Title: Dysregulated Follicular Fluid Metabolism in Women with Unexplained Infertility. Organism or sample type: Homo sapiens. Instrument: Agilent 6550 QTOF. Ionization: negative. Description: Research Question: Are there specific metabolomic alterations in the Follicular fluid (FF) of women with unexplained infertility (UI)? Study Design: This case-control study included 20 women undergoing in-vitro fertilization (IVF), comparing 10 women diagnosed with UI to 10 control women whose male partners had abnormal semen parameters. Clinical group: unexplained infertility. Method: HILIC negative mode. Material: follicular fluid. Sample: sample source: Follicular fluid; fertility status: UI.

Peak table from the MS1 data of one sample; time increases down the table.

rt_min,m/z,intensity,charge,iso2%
22.06,765.0199,9.7e2,-,-
22.06,691.0069,8.5e2,-,-
22.12,415.1247,3.2e3,-,-
22.12,318.9272,2.3e3,-,-
22.12,546.9969,1.0e3,-,-
22.12,437.0160,1.0e3,-,-
22.12,741.0120,8.5e2,-,-
22.12,567.0020,7.9e2,-,-
22.12,400.9923,7.7e2,-,-
22.12,587.0057,7.0e2,-,-
22.16,397.1535,4.6e3,1,45
22.16,307.1535,2.1e3,-,-
22.16,287.1174,2.0e3,-,-
22.16,691.4556,1.9e3,1,-
22.16,196.8387,1.8e3,-,-
22.16,210.9902,1.6e3,-,-
22.16,281.1382,1.6e3,-,-
22.16,767.0175,1.0e3,-,-
22.16,911.0195,1.0e3,-,-
22.16,531.0012,9.6e2,-,-
22.16,889.0102,9.5e2,-,-
22.16,532.9923,9.3e2,-,-
22.16,807.0161,9.1e2,-,-
22.16,657.0006,8.3e2,-,-
22.16,727.0180,8.3e2,-,-
22.16,382.9924,7.9e2,-,-
22.20,383.1374,4.5e3,1,-
22.20,152.9912,1.0e3,-,-
22.20,629.0022,9.5e2,-,-
22.20,971.0242,9.3e2,-,-
22.20,604.9979,8.9e2,-,-
22.20,557.0040,8.4e2,-,-
22.20,516.9988,7.8e2,-,-
22.20,571.0051,7.5e2,-,-
22.25,212.0020,1.6e3,-,-
22.25,653.0143,9.1e2,-,-
22.25,132.9900,8.9e2,-,-
22.25,679.0102,8.4e2,-,-
22.25,531.2211,8.4e2,-,-
22.25,968.0353,7.9e2,-,-
22.25,416.9940,7.9e2,-,-
22.25,590.9914,7.6e2,-,-
22.25,555.0016,7.2e2,-,-
22.25,958.0314,7.0e2,-,-
22.31,146.9846,2.6e3,-,-
22.31,213.9602,1.7e3,-,-
22.31,373.0854,1.3e3,-,-
22.31,871.0328,1.1e3,-,-
22.31,839.0194,1.0e3,-,-
22.31,154.9937,7.9e2,-,-
22.31,613.0030,7.8e2,-,-
22.31,296.9902,7.7e2,-,-
22.31,390.9853,7.6e2,-,-
22.31,420.9880,6.4e2,-,-
22.33,721.0116,1.0e3,-,-
22.33,240.7890,8.6e2,-,-
22.33,489.1586,8.5e2,-,-
22.33,709.0117,8.3e2,-,-
22.33,340.9898,7.6e2,-,-
22.33,647.0093,7.6e2,-,-
22.37,295.1339,1.2e3,-,-
22.37,251.0337,1.1e3,-,-
22.37,633.0061,7.9e2,-,-
22.37,125.8969,7.8e2,-,-
22.37,290.9844,7.1e2,-,-
22.37,980.0351,6.8e2,-,-
22.41,303.1953,1.1e3,-,-
22.41,377.0818,1.1e3,-,-
22.41,605.0077,9.5e2,-,-
22.41,631.0058,8.7e2,-,-
22.41,530.9957,7.7e2,-,-
22.41,715.0052,7.3e2,-,-
22.41,596.9931,7.3e2,-,-
22.47,275.1643,2.1e3,-,-
22.47,921.0230,1.1e3,-,-
22.47,397.3625,1.0e3,-,-
22.47,737.0045,9.2e2,-,-
22.47,261.0524,8.6e2,-,-
22.47,548.9951,8.3e2,-,-
22.47,499.0021,8.1e2,-,-
22.47,479.0014,7.0e2,-,-
22.49,182.9914,1.3e3,-,-
22.49,424.0891,8.9e2,-,-
22.49,601.0033,8.4e2,-,-
22.49,330.6945,8.0e2,-,-
22.49,732.6036,7.8e2,-,-
22.49,866.0250,7.6e2,-,-
22.49,380.9913,7.6e2,-,-
22.51,213.0165,1.2e3,-,-
22.51,635.0065,8.3e2,-,-
22.51,282.0914,8.2e2,-,-
22.51,743.0045,7.4e2,-,-
22.51,746.6258,7.4e2,-,-
22.51,372.9945,7.3e2,-,-
22.51,542.1997,6.8e2,-,-
22.52,442.9939,8.0e2,-,-
22.52,264.9888,7.2e2,-,-
22.56,452.9905,8.9e2,-,-
22.56,735.0161,8.3e2,-,-
22.56,603.0026,8.1e2,-,-
22.56,948.0378,6.8e2,-,-
22.56,900.0260,6.6e2,-,-
22.60,787.0100,8.9e2,-,-
22.60,855.0200,8.4e2,-,-
22.60,431.1684,7.5e2,-,-
22.60,171.8281,7.3e2,-,-
22.60,730.6084,6.8e2,-,-
22.66,190.9538,1.1e3,-,-
22.66,637.0135,8.0e2,-,-
22.66,328.9810,8.0e2,-,-
22.66,693.0039,7.9e2,-,-
22.66,892.0303,7.0e2,-,-
22.70,578.9949,1.1e3,-,-
22.70,681.0093,7.9e2,-,-
22.70,839.0276,7.4e2,-,-
22.70,683.0157,7.4e2,-,-
22.70,932.0330,7.0e2,-,-
22.72,167.8331,7.5e2,-,-
22.72,970.0396,6.2e2,-,-
22.75,725.0052,8.2e2,-,-
22.75,920.0231,6.9e2,-,-
22.79,348.8637,7.9e2,-,-
22.85,165.0163,8.1e2,-,-
22.85,966.0324,6.1e2,-,-
22.87,301.0658,8.7e2,-,-
22.87,414.3614,8.7e2,-,-
